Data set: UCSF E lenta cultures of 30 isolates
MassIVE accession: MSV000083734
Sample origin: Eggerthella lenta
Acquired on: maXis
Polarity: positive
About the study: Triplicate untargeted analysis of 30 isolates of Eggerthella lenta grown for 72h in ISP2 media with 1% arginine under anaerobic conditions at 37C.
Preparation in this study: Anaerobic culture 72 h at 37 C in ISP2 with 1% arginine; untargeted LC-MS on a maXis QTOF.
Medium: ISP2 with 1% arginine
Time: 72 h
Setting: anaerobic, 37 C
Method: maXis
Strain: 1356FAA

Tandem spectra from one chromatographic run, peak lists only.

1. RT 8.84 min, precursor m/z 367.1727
109.0678 / 19, 121.0632 / 27, 123.0407 / 88, 137.0534 / 37, 151.0744 / 30, 163.0700 / 21, 169.0877 / 23, 179.0663 / 28, 181.0880 / 24, 183.0619 / 25, 193.0820 / 40, 221.1162 / 50, 225.0473 / 21, 237.1084 / 69, 283.0925 / 19, 291.1443 / 21, 292.1602 / 23, 293.1384 / 29, 365.1906 / 94, 365.2347 / 20, 365.2885 / 22, 367.1768 / 100

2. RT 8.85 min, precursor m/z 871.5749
81.0681 / 1, 97.0624 / 1, 179.0713 / 2, 181.0813 / 1, 181.1212 / 1, 207.0960 / 2, 223.0705 / 1, 258.0670 / 1, 299.2606 / 2, 300.2603 / 2, 329.1642 / 1, 371.2993 / 1, 399.2017 / 1, 479.2527 / 1, 479.2826 / 1, 482.2788 / 1, 511.2720 / 1, 629.3463 / 2, 709.5142 / 1, 869.4344 / 2, 869.6908 / 1, 871.5773 / 100

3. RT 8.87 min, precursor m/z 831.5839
85.0305 / 25, 98.0310 / 20, 99.0429 / 27, 123.0420 / 43, 127.0367 / 41, 129.0526 / 36, 179.0695 / 46, 183.0625 / 21, 195.1000 / 27, 197.0806 / 37, 209.0745 / 23, 271.0828 / 21, 299.2593 / 88, 300.2557 / 30, 327.2532 / 46, 371.2870 / 29, 443.1887 / 21, 443.3036 / 37, 451.1566 / 22, 829.3817 / 26, 829.4911 / 100, 831.5787 / 91

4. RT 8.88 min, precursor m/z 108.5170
77.0385 / 58, 81.0743 / 31, 97.0086 / 100

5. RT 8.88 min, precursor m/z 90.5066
78.9988 / 42, 84.9986 / 7, 88.0040 / 100, 89.0042 / 22

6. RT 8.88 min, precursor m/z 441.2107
111.0804 / 16, 113.0633 / 18, 121.1001 / 20, 123.0426 / 100, 123.0792 / 36, 137.0573 / 59, 139.0714 / 27, 163.0732 / 20, 181.0808 / 48, 195.0652 / 24, 197.0767 / 41, 237.1103 / 25, 251.1234 / 23, 253.1008 / 40, 255.1188 / 36, 256.1237 / 19, 267.1182 / 16, 279.1086 / 17, 311.1448 / 30, 367.1674 / 17, 439.2309 / 40, 441.2086 / 81

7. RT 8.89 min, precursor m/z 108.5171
78.9989 / 100, 87.0016 / 76, 98.0163 / 100, 98.9487 / 58

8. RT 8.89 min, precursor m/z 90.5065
78.9971 / 20, 79.9982 / 8, 87.0055 / 7, 88.0036 / 100, 89.0005 / 21

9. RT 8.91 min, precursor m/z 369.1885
97.0620 / 22, 97.1041 / 14, 123.0424 / 34, 123.0831 / 29, 137.0561 / 52, 151.0700 / 15, 181.0814 / 17, 193.0800 / 20, 197.0773 / 19, 209.0773 / 48, 237.1050 / 24, 249.1135 / 15, 251.1238 / 13, 255.1222 / 29, 267.1226 / 12, 280.2448 / 11, 281.1337 / 12, 285.0127 / 11, 355.0641 / 19, 367.1312 / 16, 367.1708 / 50, 369.1884 / 100

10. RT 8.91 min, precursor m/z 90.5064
78.9995 / 56, 83.9945 / 10, 88.0038 / 100, 89.0012 / 22

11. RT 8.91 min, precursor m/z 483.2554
97.0629 / 36, 120.0922 / 28, 123.0437 / 100, 123.0844 / 72, 130.1002 / 27, 133.1003 / 24, 137.0592 / 49, 167.0994 / 25, 209.0794 / 44, 215.0189 / 33, 223.0954 / 42, 235.0984 / 38, 237.1052 / 81, 239.0872 / 44, 251.1222 / 62, 263.1599 / 36, 293.1409 / 45, 298.1445 / 26, 329.1537 / 39, 377.2234 / 32, 480.5344 / 36, 481.2385 / 67

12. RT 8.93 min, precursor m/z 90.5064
79.0006 / 32, 79.9963 / 15, 83.9983 / 15, 88.0046 / 100, 89.0019 / 16

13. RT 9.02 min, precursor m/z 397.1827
93.0683 / 36, 109.1020 / 48, 111.0471 / 31, 121.0624 / 29, 123.0433 / 52, 123.1143 / 30, 137.0571 / 30, 153.0552 / 32, 165.0875 / 31, 177.0900 / 68, 179.0664 / 42, 181.0782 / 29, 207.0956 / 40, 209.0804 / 77, 223.1366 / 29, 237.0996 / 34, 267.1221 / 32, 293.2136 / 31, 395.1682 / 30, 395.2079 / 31, 395.3478 / 39, 397.1835 / 100

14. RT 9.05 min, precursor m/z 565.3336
95.0843 / 6, 99.0445 / 8, 123.0418 / 7, 137.0588 / 7, 137.0976 / 8, 179.0685 / 5, 181.0848 / 8, 195.1013 / 6, 209.0817 / 7, 221.1154 / 5, 223.0947 / 6, 235.1281 / 7, 237.1125 / 6, 238.1116 / 6, 265.1024 / 5, 282.2860 / 11, 299.3094 / 5, 310.3079 / 8, 329.1620 / 6, 453.2059 / 6, 563.3584 / 7, 565.3348 / 100

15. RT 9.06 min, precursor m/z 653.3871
85.0627 / 7, 109.1011 / 5, 110.0723 / 6, 115.0757 / 8, 123.0403 / 10, 137.0573 / 6, 147.1062 / 6, 153.0550 / 5, 179.0670 / 9, 197.0723 / 7, 235.0963 / 5, 237.1053 / 6, 283.1145 / 5, 295.1504 / 5, 325.1628 / 6, 329.1614 / 7, 365.1879 / 8, 369.1858 / 7, 397.1815 / 6, 407.3102 / 6, 651.3641 / 7, 653.3860 / 100

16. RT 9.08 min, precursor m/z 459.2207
95.0456 / 26, 113.0582 / 26, 123.0417 / 100, 123.0764 / 29, 124.0434 / 28, 137.0570 / 27, 151.0765 / 30, 153.0494 / 33, 177.0867 / 31, 181.0831 / 22, 197.0802 / 21, 211.0866 / 19, 213.1092 / 30, 223.0543 / 42, 225.0430 / 21, 255.1208 / 29, 295.1487 / 26, 299.0656 / 24, 327.1384 / 26, 457.2407 / 57, 457.3149 / 35, 459.2212 / 67

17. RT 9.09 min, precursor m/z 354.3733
79.0513 / 4, 109.0625 / 6, 121.1005 / 12, 123.0434 / 7, 125.0600 / 7, 131.0876 / 6, 137.0587 / 7, 167.1098 / 5, 181.0892 / 5, 182.0846 / 5, 195.0282 / 5, 195.0935 / 6, 197.1534 / 5, 209.0788 / 5, 223.0891 / 6, 225.0707 / 5, 251.0874 / 5, 257.1128 / 6, 267.1235 / 5, 279.1171 / 6, 338.3395 / 10, 354.3729 / 100

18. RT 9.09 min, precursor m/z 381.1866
99.0446 / 16, 121.0607 / 24, 123.0397 / 25, 137.0593 / 19, 139.0730 / 15, 151.0739 / 18, 174.9906 / 17, 179.0701 / 15, 193.0844 / 25, 209.0825 / 21, 210.0889 / 14, 251.1234 / 13, 253.1068 / 17, 265.1067 / 15, 295.1501 / 14, 309.1379 / 28, 319.2237 / 18, 321.1792 / 16, 379.1696 / 25, 379.2145 / 14, 379.2434 / 15, 381.1895 / 100

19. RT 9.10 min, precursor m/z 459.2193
97.0635 / 43, 109.1013 / 21, 123.0412 / 100, 123.0797 / 26, 125.0457 / 19, 137.0573 / 37, 137.0934 / 24, 167.0619 / 24, 181.0869 / 23, 183.0605 / 32, 207.0308 / 25, 210.1181 / 21, 225.0400 / 43, 255.1202 / 17, 269.1315 / 18, 297.1320 / 18, 325.1637 / 26, 457.2221 / 33, 457.2395 / 37, 457.3221 / 27, 457.3480 / 23, 459.2236 / 51

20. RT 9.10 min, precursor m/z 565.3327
81.0696 / 9, 97.0672 / 11, 109.0643 / 12, 123.0416 / 38, 179.1078 / 8, 197.0781 / 8, 209.0796 / 9, 225.1066 / 9, 235.1286 / 10, 251.1245 / 10, 265.1463 / 17, 271.1140 / 10, 279.1241 / 8, 282.2747 / 11, 310.3096 / 9, 319.1950 / 9, 321.1308 / 10, 323.1457 / 8, 563.2565 / 14, 563.3276 / 15, 563.4218 / 14, 565.3337 / 100

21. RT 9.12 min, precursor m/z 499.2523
81.0712 / 21, 123.0432 / 100, 137.0561 / 22, 139.0732 / 24, 139.1114 / 21, 157.1054 / 24, 179.1028 / 26, 183.0648 / 22, 207.0992 / 20, 210.0841 / 21, 235.0984 / 30, 237.1068 / 24, 251.1252 / 42, 269.1036 / 19, 293.1695 / 27, 341.1559 / 20, 369.1882 / 21, 425.2223 / 43, 496.2590 / 28, 497.2269 / 45, 497.2767 / 37, 499.2528 / 91

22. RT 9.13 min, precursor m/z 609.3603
80.0248 / 8, 97.0640 / 7, 113.0615 / 8, 123.0429 / 32, 127.0370 / 7, 137.0976 / 8, 155.1071 / 10, 181.0842 / 16, 197.0792 / 16, 235.1315 / 8, 250.1920 / 7, 251.1305 / 9, 255.1198 / 11, 311.1516 / 9, 335.1527 / 8, 417.2201 / 8, 529.3032 / 8, 607.2906 / 17, 607.3467 / 14, 607.3911 / 10, 607.4333 / 12, 609.3618 / 100

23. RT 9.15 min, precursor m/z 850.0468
111.0792 / 5, 167.9401 / 5, 179.1037 / 5, 195.0970 / 7, 197.0810 / 7, 221.1154 / 5, 227.9283 / 8, 228.9106 / 6, 245.9388 / 15, 248.9124 / 5, 295.1513 / 6, 299.2621 / 5, 317.9420 / 5, 359.9436 / 5, 563.9688 / 6, 675.9845 / 15, 694.0059 / 6, 807.9999 / 100, 809.0036 / 18, 847.4283 / 6, 847.6222 / 7, 850.0538 / 16

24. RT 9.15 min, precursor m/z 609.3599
111.0435 / 5, 113.0598 / 6, 123.0410 / 15, 123.0837 / 6, 137.0582 / 8, 159.1151 / 6, 165.0537 / 8, 209.0825 / 14, 211.0881 / 5, 223.0919 / 9, 267.2006 / 6, 271.1174 / 7, 292.1618 / 7, 307.1519 / 6, 317.9365 / 6, 319.2274 / 6, 327.1910 / 5, 335.1373 / 7, 394.1446 / 5, 607.2914 / 13, 607.4642 / 7, 609.3657 / 100

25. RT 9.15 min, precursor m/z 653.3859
97.0652 / 11, 101.0700 / 6, 137.0563 / 14, 177.0845 / 6, 181.0849 / 7, 197.0816 / 7, 205.0831 / 6, 209.0792 / 6, 237.1108 / 5, 251.1283 / 6, 271.1118 / 6, 279.1524 / 6, 293.1751 / 6, 295.1568 / 9, 297.0880 / 6, 313.1619 / 7, 323.1470 / 7, 325.1697 / 5, 651.3184 / 8, 651.4079 / 6, 651.4359 / 6, 653.3860 / 100

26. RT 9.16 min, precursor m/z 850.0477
113.0579 / 5, 123.0432 / 11, 175.9933 / 4, 181.0829 / 6, 223.0935 / 5, 227.9249 / 4, 228.9124 / 7, 245.9428 / 7, 307.1576 / 4, 583.9772 / 4, 675.9883 / 14, 808.0004 / 100, 809.0042 / 17, 847.4529 / 4, 850.0544 / 15

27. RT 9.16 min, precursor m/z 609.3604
83.0469 / 5, 84.0873 / 6, 109.0987 / 6, 115.0789 / 6, 121.0650 / 5, 123.0401 / 7, 123.0787 / 8, 124.0424 / 5, 137.0568 / 7, 169.0827 / 5, 181.1217 / 5, 195.1033 / 5, 197.0825 / 6, 235.1268 / 5, 251.1294 / 7, 253.1073 / 6, 255.1095 / 5, 309.1680 / 5, 329.1870 / 6, 393.2728 / 5, 607.3325 / 10, 609.3652 / 100

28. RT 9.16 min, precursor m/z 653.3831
109.1029 / 7, 113.0593 / 15, 123.0421 / 11, 137.0561 / 9, 137.0975 / 5, 157.1068 / 5, 165.0579 / 6, 181.0816 / 6, 193.0841 / 5, 209.0803 / 8, 237.1035 / 5, 253.1066 / 7, 281.1379 / 8, 329.1530 / 5, 341.1502 / 9, 345.1558 / 10, 353.1545 / 5, 369.0872 / 6, 398.1720 / 6, 411.1947 / 6, 651.3895 / 6, 653.3901 / 100

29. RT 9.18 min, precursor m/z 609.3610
99.0443 / 4, 109.1007 / 5, 113.0601 / 4, 123.0402 / 11, 181.0859 / 4, 183.0652 / 4, 195.0965 / 4, 197.0796 / 5, 211.0983 / 7, 237.1063 / 4, 239.0863 / 4, 253.1117 / 5, 285.1308 / 4, 293.1338 / 5, 307.1480 / 4, 309.1260 / 4, 309.1715 / 5, 321.1276 / 4, 321.1659 / 8, 477.2222 / 4, 607.3078 / 7, 609.3609 / 100

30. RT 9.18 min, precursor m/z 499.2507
99.0426 / 33, 111.0803 / 37, 121.0623 / 37, 123.0397 / 100, 135.0792 / 30, 137.0589 / 49, 159.1163 / 19, 164.0821 / 28, 178.0973 / 21, 179.0661 / 21, 181.0853 / 41, 194.9967 / 19, 208.1000 / 25, 237.1094 / 22, 295.1454 / 19, 297.1421 / 23, 311.1483 / 31, 369.1936 / 19, 496.5717 / 23, 497.2022 / 28, 497.2321 / 57, 497.2706 / 41

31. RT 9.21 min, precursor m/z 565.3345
97.0633 / 5, 121.0997 / 6, 123.0417 / 8, 123.0804 / 9, 151.1473 / 9, 163.0743 / 5, 177.0922 / 5, 180.0714 / 6, 209.0748 / 5, 235.0951 / 7, 235.1370 / 8, 251.0839 / 5, 279.1154 / 7, 281.3022 / 9, 282.2817 / 8, 286.1341 / 6, 310.3064 / 11, 311.3163 / 6, 327.3466 / 6, 563.2321 / 11, 563.3517 / 7, 565.3338 / 100

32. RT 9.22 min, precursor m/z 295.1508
115.9664 / 16, 123.0395 / 18, 123.1230 / 12, 137.1358 / 15, 149.1310 / 16, 152.0438 / 11, 156.1036 / 12, 163.0739 / 15, 170.9621 / 11, 179.0724 / 16, 183.0012 / 12, 207.0965 / 13, 210.0149 / 12, 217.1209 / 12, 235.0949 / 13, 237.1102 / 54, 265.0273 / 14, 275.2098 / 14, 279.2317 / 17, 293.1321 / 40, 293.1730 / 21, 295.1521 / 100

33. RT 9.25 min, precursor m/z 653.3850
113.0586 / 10, 118.9412 / 4, 123.0432 / 10, 123.0807 / 4, 125.0734 / 4, 139.1091 / 4, 151.1483 / 4, 179.0678 / 4, 197.1005 / 4, 261.1135 / 5, 267.1197 / 10, 268.1186 / 5, 269.1334 / 4, 281.1318 / 6, 293.1794 / 4, 295.1531 / 4, 313.1631 / 4, 345.1600 / 4, 379.2314 / 5, 385.1795 / 8, 397.1875 / 6, 653.3875 / 100

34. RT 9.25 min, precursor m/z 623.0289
95.0855 / 35, 101.0585 / 44, 115.0548 / 36, 121.0633 / 39, 123.0405 / 36, 123.0811 / 60, 137.0544 / 76, 179.0698 / 37, 195.0594 / 35, 212.9178 / 54, 227.9246 / 58, 229.9256 / 40, 239.1255 / 59, 267.1173 / 37, 271.1200 / 50, 477.9913 / 44, 540.0016 / 100, 558.0211 / 39, 619.4005 / 42, 621.3044 / 37, 621.4258 / 47, 623.0305 / 85

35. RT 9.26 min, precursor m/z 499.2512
97.0629 / 17, 109.1008 / 26, 121.0617 / 26, 123.0432 / 100, 123.0803 / 37, 124.0449 / 22, 181.0829 / 25, 183.0656 / 25, 197.0761 / 28, 209.0788 / 19, 209.1149 / 19, 237.1125 / 19, 255.1170 / 21, 267.1145 / 18, 283.1176 / 22, 283.1474 / 17, 295.1490 / 54, 311.1491 / 25, 369.1937 / 35, 497.2401 / 58, 497.2725 / 44, 499.2546 / 62

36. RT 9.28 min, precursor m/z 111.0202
78.9991 / 36, 79.9971 / 5, 83.9974 / 15, 84.9451 / 5, 88.0036 / 100, 89.0015 / 22, 91.0090 / 4, 93.0023 / 6, 97.0093 / 55, 98.0019 / 22, 98.9981 / 6, 100.0134 / 21, 106.0147 / 21, 109.0188 / 10

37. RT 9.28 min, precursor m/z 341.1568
81.0708 / 54, 95.0866 / 49, 107.0846 / 55, 109.1019 / 75, 111.0784 / 40, 113.0557 / 39, 123.0435 / 40, 123.0781 / 95, 133.1029 / 42, 137.0592 / 87, 138.1007 / 52, 141.0924 / 48, 164.0790 / 51, 181.0876 / 40, 183.0599 / 54, 193.0851 / 78, 209.0813 / 100, 235.1345 / 78, 255.1223 / 46, 322.3069 / 44, 339.1470 / 63, 339.1728 / 67

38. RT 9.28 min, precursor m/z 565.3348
97.0644 / 11, 113.0634 / 6, 115.0762 / 7, 123.0430 / 10, 123.1181 / 5, 139.0765 / 5, 251.1220 / 5, 277.1815 / 7, 281.1416 / 6, 282.2795 / 10, 282.3023 / 6, 283.1184 / 6, 283.2803 / 8, 295.1109 / 5, 299.1094 / 6, 310.3101 / 9, 311.3154 / 6, 337.1980 / 5, 563.2817 / 11, 563.3608 / 5, 563.4257 / 5, 565.3377 / 100

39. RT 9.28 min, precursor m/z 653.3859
97.0634 / 10, 97.1010 / 5, 109.0996 / 5, 123.0414 / 20, 123.0786 / 10, 137.0565 / 6, 181.0870 / 10, 197.0777 / 15, 205.0886 / 5, 219.0944 / 5, 223.0997 / 5, 225.0722 / 5, 325.1610 / 6, 329.1584 / 7, 330.1641 / 6, 341.1548 / 5, 369.1859 / 5, 381.1893 / 5, 441.2317 / 6, 651.3421 / 12, 651.4377 / 6, 653.3859 / 100

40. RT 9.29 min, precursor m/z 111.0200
78.9984 / 41, 79.9962 / 6, 83.9962 / 16, 88.0035 / 100, 89.0025 / 30, 93.0004 / 10, 97.0087 / 76, 98.0065 / 20, 100.0142 / 19, 101.0107 / 8, 106.0161 / 19, 109.0159 / 10

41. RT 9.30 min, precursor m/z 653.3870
123.0786 / 5, 124.0457 / 7, 137.0571 / 8, 141.0893 / 7, 155.0780 / 5, 169.0856 / 5, 171.0132 / 6, 183.0621 / 6, 197.0764 / 6, 209.0761 / 6, 222.1271 / 5, 265.1057 / 7, 315.1777 / 7, 329.1590 / 5, 339.1470 / 5, 345.1496 / 7, 349.1962 / 6, 351.1763 / 5, 383.1640 / 5, 651.3229 / 7, 651.3687 / 5, 653.3872 / 100

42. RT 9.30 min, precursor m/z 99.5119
83.0891 / 16, 83.9961 / 31, 88.0050 / 36, 89.0017 / 82, 89.9990 / 14, 93.0011 / 14, 97.0092 / 100, 98.0072 / 18

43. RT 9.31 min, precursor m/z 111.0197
78.9984 / 70, 83.9958 / 16, 84.9926 / 5, 88.0038 / 100, 89.0029 / 16, 91.0119 / 5, 93.0017 / 5, 97.0090 / 97, 98.0011 / 26, 98.9634 / 4, 100.0135 / 22, 106.0135 / 15, 109.0178 / 15

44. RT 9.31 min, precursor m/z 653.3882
83.0852 / 6, 99.0432 / 5, 99.0815 / 5, 113.0604 / 9, 123.1169 / 5, 137.0922 / 9, 138.0582 / 5, 165.0597 / 5, 181.0850 / 7, 183.0638 / 5, 193.0798 / 7, 209.0795 / 5, 237.1122 / 10, 295.1533 / 5, 296.1843 / 5, 323.1434 / 6, 329.1527 / 5, 395.1870 / 6, 651.2983 / 6, 651.3930 / 7, 651.4552 / 8, 653.3884 / 100

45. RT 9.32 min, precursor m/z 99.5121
79.9949 / 63, 83.9962 / 29, 88.0042 / 100, 89.0023 / 43, 91.9881 / 15, 96.9516 / 18, 97.0105 / 43, 98.0062 / 36

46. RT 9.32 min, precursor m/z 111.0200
78.9991 / 57, 79.9962 / 12, 83.9959 / 40, 88.0035 / 100, 89.0022 / 33, 97.0091 / 79, 98.0009 / 34, 98.9596 / 6, 98.9968 / 7, 100.0123 / 17, 100.9577 / 6, 106.0143 / 26, 107.0116 / 5, 109.0215 / 6

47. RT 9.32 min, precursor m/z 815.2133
123.0412 / 18, 147.0646 / 34, 149.0448 / 25, 167.0541 / 13, 181.0828 / 13, 191.0005 / 10, 207.0322 / 17, 221.0849 / 27, 239.0936 / 24, 267.0055 / 16, 281.0538 / 16, 285.0081 / 17, 299.0606 / 52, 300.0652 / 13, 301.0612 / 10, 355.0700 / 100, 356.0702 / 50, 357.0677 / 27, 359.0267 / 11, 415.0413 / 12, 429.0911 / 11, 813.4095 / 10

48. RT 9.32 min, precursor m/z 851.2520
123.0406 / 23, 207.0324 / 28, 223.0622 / 20, 225.0427 / 25, 227.9277 / 30, 245.9365 / 16, 266.9989 / 49, 281.0536 / 23, 285.0075 / 22, 299.0637 / 30, 341.0157 / 25, 355.0690 / 60, 356.0720 / 19, 357.0622 / 18, 359.0312 / 20, 371.1014 / 71, 429.0918 / 18, 445.1233 / 32, 446.1229 / 18, 503.1105 / 16, 808.0016 / 100, 809.0062 / 23

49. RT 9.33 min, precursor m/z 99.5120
78.9981 / 44, 79.9976 / 19, 83.9967 / 27, 84.9961 / 19, 88.0035 / 29, 89.0005 / 17, 92.0061 / 17, 93.0017 / 13, 93.9986 / 18, 97.0108 / 100, 98.0074 / 89

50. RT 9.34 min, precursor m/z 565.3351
99.0429 / 5, 101.0611 / 5, 113.0600 / 6, 123.0429 / 8, 137.0588 / 9, 139.0745 / 6, 163.0683 / 7, 181.0824 / 6, 195.1044 / 5, 209.1198 / 5, 237.1098 / 6, 277.1481 / 4, 277.1789 / 9, 279.1211 / 5, 282.2821 / 5, 310.3094 / 8, 327.3379 / 6, 415.1962 / 4, 563.2639 / 9, 563.3148 / 7, 563.3525 / 8, 565.3351 / 100

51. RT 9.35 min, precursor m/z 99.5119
78.9985 / 29, 83.9955 / 29, 88.0037 / 86, 89.0013 / 34, 91.9670 / 12, 94.9969 / 14, 97.0094 / 100, 98.0060 / 41

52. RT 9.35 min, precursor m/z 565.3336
83.0890 / 14, 95.0838 / 8, 101.0727 / 11, 111.0822 / 9, 111.1168 / 7, 123.0764 / 11, 137.0590 / 10, 174.9907 / 10, 197.0777 / 8, 239.0869 / 7, 243.0862 / 9, 256.1192 / 9, 281.1372 / 7, 282.2803 / 17, 283.1146 / 8, 309.3297 / 9, 310.3141 / 15, 327.1717 / 7, 379.2997 / 7, 563.2671 / 20, 563.3332 / 9, 565.3356 / 100

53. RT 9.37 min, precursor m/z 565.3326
93.0698 / 5, 113.0589 / 6, 115.0763 / 7, 123.0421 / 11, 123.0783 / 8, 139.0785 / 5, 181.0867 / 5, 193.0833 / 5, 209.0807 / 5, 211.0961 / 5, 282.2804 / 11, 283.2780 / 5, 299.3021 / 5, 307.1936 / 5, 309.1661 / 6, 310.3118 / 9, 327.1471 / 6, 335.1808 / 5, 563.2026 / 5, 563.2534 / 7, 563.3015 / 9, 565.3362 / 100

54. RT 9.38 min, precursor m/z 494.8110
109.0996 / 28, 115.0768 / 28, 123.0402 / 100, 137.0578 / 39, 172.8621 / 43, 179.0669 / 27, 197.0791 / 29, 209.0891 / 33, 215.7910 / 36, 235.1299 / 28, 237.1083 / 57, 249.1081 / 28, 251.1272 / 65, 318.7859 / 37, 381.7994 / 82, 421.2012 / 28, 426.8014 / 64, 453.7861 / 31, 471.7999 / 55, 489.8055 / 84, 493.2315 / 61, 493.2887 / 35

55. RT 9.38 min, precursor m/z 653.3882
123.0413 / 9, 123.0795 / 6, 137.0568 / 10, 138.0602 / 6, 171.1121 / 6, 181.0824 / 5, 197.0775 / 5, 209.0780 / 5, 224.1085 / 6, 267.1211 / 6, 283.1114 / 5, 291.1545 / 5, 293.1359 / 6, 315.1407 / 5, 325.1612 / 6, 329.1592 / 9, 367.1762 / 6, 381.1829 / 5, 651.3817 / 6, 651.4363 / 7, 651.6633 / 5, 653.3844 / 100

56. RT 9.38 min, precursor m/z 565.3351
95.0826 / 19, 97.0647 / 9, 107.0835 / 7, 109.1001 / 13, 113.0578 / 9, 123.0383 / 11, 137.0585 / 8, 165.0894 / 9, 169.0853 / 8, 181.0822 / 10, 197.0777 / 7, 209.0791 / 8, 211.0955 / 10, 282.2779 / 15, 291.1804 / 7, 295.1553 / 9, 309.3302 / 8, 310.3105 / 15, 524.4077 / 9, 563.2546 / 8, 563.4245 / 12, 565.3347 / 100

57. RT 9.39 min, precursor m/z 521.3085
91.0547 / 9, 95.0851 / 16, 97.0627 / 17, 113.0573 / 8, 123.0405 / 17, 123.0804 / 14, 137.0626 / 11, 150.0665 / 10, 179.0664 / 20, 193.0822 / 9, 193.1221 / 9, 195.1047 / 8, 199.0591 / 13, 235.1222 / 11, 263.1580 / 9, 299.0599 / 10, 351.1865 / 12, 459.3498 / 10, 519.2285 / 13, 519.2909 / 9, 519.3922 / 9, 521.3047 / 100

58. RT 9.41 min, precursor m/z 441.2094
95.0872 / 54, 111.0422 / 26, 111.0803 / 26, 123.0429 / 100, 123.0826 / 32, 137.0568 / 43, 179.0641 / 38, 183.0643 / 27, 195.0963 / 44, 197.0793 / 73, 209.1116 / 32, 211.0961 / 43, 225.0770 / 29, 233.1167 / 29, 237.1084 / 53, 239.0882 / 26, 335.1132 / 26, 351.1779 / 33, 383.2018 / 27, 439.2241 / 41, 439.2473 / 29, 441.2090 / 69

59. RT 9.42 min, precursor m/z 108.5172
79.0482 / 98, 82.0641 / 32, 87.0036 / 100, 88.0058 / 83

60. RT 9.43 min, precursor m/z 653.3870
109.0618 / 6, 109.1017 / 6, 111.0812 / 6, 129.0881 / 5, 137.0076 / 4, 163.0731 / 5, 165.0519 / 5, 193.0843 / 10, 197.0749 / 6, 237.1195 / 4, 251.1236 / 6, 255.1266 / 5, 263.1407 / 5, 283.1116 / 5, 311.1479 / 5, 329.1524 / 7, 345.1508 / 5, 345.1904 / 5, 367.1770 / 6, 369.1915 / 5, 651.4333 / 4, 653.3854 / 100

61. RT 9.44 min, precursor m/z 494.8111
97.0638 / 42, 123.0414 / 74, 123.0797 / 82, 123.1183 / 30, 153.0524 / 37, 172.8545 / 38, 181.0857 / 39, 197.0812 / 41, 209.0747 / 37, 215.7910 / 35, 251.1282 / 53, 265.1049 / 28, 293.1318 / 48, 323.1448 / 31, 336.8035 / 39, 381.8003 / 100, 426.7972 / 87, 471.7916 / 29, 489.8047 / 78, 492.3762 / 30, 493.2280 / 63, 493.2743 / 80

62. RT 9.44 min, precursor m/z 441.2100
123.0407 / 100, 123.0807 / 39, 125.0217 / 23, 139.0738 / 57, 170.0522 / 30, 179.0684 / 26, 181.0836 / 47, 181.1212 / 25, 193.0800 / 36, 193.1249 / 29, 197.0876 / 32, 209.0816 / 38, 235.0960 / 24, 235.1291 / 38, 237.1132 / 70, 251.1310 / 37, 253.1040 / 37, 253.1482 / 35, 267.1201 / 32, 295.1576 / 24, 311.1482 / 38, 439.2284 / 71

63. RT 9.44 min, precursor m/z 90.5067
79.9988 / 16, 88.0042 / 100, 89.0018 / 17
